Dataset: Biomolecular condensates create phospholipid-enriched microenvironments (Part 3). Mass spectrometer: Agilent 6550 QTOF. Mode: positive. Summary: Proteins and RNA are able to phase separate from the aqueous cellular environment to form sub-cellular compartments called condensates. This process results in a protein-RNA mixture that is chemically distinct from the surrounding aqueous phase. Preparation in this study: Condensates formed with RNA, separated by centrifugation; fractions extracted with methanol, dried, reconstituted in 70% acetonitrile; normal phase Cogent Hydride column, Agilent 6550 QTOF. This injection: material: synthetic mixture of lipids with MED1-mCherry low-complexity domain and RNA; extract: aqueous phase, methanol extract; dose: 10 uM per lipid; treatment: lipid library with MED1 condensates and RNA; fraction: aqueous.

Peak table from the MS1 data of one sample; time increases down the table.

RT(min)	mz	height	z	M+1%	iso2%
28.55	316.077	3.3e4	-	-	-
28.55	189.082	2.6e4	-	-	-
28.55	328.206	2.6e4	-	-	-
28.55	285.164	2.5e4	-	-	-
28.55	255.152	2.1e4	-	-	-
28.55	181.044	2.1e4	-	-	-
28.55	347.177	2.0e4	-	-	-
28.55	171.133	1.9e4	-	-	-
28.55	46.060	1.8e4	-	-	-
28.55	127.070	1.7e4	-	-	-
28.55	345.064	1.7e4	-	-	-
28.55	213.106	1.6e4	-	-	-
28.55	270.200	1.5e4	-	-	-
28.55	175.105	1.5e4	-	-	-
28.55	282.238	1.3e4	-	-	-
28.55	240.161	1.3e4	-	-	-
28.55	358.218	1.3e4	-	-	-
28.55	265.207	1.1e4	-	-	-
28.55	179.137	1.1e4	-	-	-
28.55	245.183	1.0e4	-	-	-
28.57	339.225	9.9e3	-	-	-
28.60	269.133	4.8e4	-	-	-
28.60	115.033	4.6e4	-	-	-
28.60	267.153	3.9e4	-	-	-
28.60	174.070	3.8e4	-	-	-
28.60	323.129	3.3e4	-	-	-
28.60	155.064	3.1e4	-	-	-
28.60	163.033	3.0e4	-	-	-
28.60	370.252	2.7e4	-	-	-
28.60	205.153	2.3e4	-	-	-
28.60	306.124	2.2e4	-	-	-
28.60	338.227	2.2e4	-	-	-
28.60	227.195	2.2e4	-	-	-
28.60	187.090	2.1e4	-	-	-
28.60	333.161	1.9e4	-	-	-
28.60	356.238	1.9e4	-	-	-
28.60	269.241	1.8e4	-	-	-
28.60	179.065	1.7e4	-	-	-
28.60	195.131	1.7e4	-	-	-
28.60	214.084	1.6e4	-	-	-
28.60	261.215	1.3e4	-	-	-
28.60	177.121	1.3e4	-	-	-
28.60	123.074	1.3e4	-	-	-
28.60	273.214	1.2e4	-	-	-
28.60	233.184	1.2e4	-	-	-
28.60	163.105	1.1e4	-	-	-
28.60	275.158	1.1e4	-	-	-
28.60	229.082	1.1e4	-	-	-
28.60	232.149	9.2e3	-	-	-
28.62	121.064	9.3e3	-	-	-
28.64	149.054	4.2e4	-	-	-
28.64	279.186	4.0e4	-	-	-
28.64	267.117	4.0e4	-	-	-
28.64	238.219	3.9e4	-	-	-
28.64	215.122	3.9e4	-	-	-
28.64	249.179	3.7e4	-	-	-
28.64	177.082	3.5e4	-	-	-
28.64	141.085	3.5e4	-	-	-
28.64	249.215	3.5e4	-	-	-
28.64	219.167	3.3e4	-	-	-
28.64	261.103	3.1e4	-	-	-
28.64	265.247	3.0e4	-	-	-
28.64	224.122	3.0e4	-	-	-
28.64	137.054	2.7e4	-	-	-
28.64	203.134	2.6e4	-	-	-
28.64	323.179	2.1e4	-	-	-
28.64	241.210	2.0e4	-	-	-
28.64	341.192	2.0e4	-	-	-
28.64	95.080	1.9e4	-	-	-
28.64	420.327	1.9e4	-	-	-
28.64	123.039	1.6e4	-	-	-
28.64	331.049	1.6e4	-	-	-
28.64	207.168	1.5e4	-	-	-
28.64	279.262	1.5e4	-	-	-
28.64	289.242	1.3e4	-	-	-
28.64	253.171	1.3e4	-	-	-
28.64	270.168	1.1e4	-	-	-
28.64	242.169	1.1e4	-	-	-
28.65	261.236	1.5e4	-	-	-
28.67	227.130	1.4e4	-	-	-
28.79	229.090	9.7e3	-	-	-
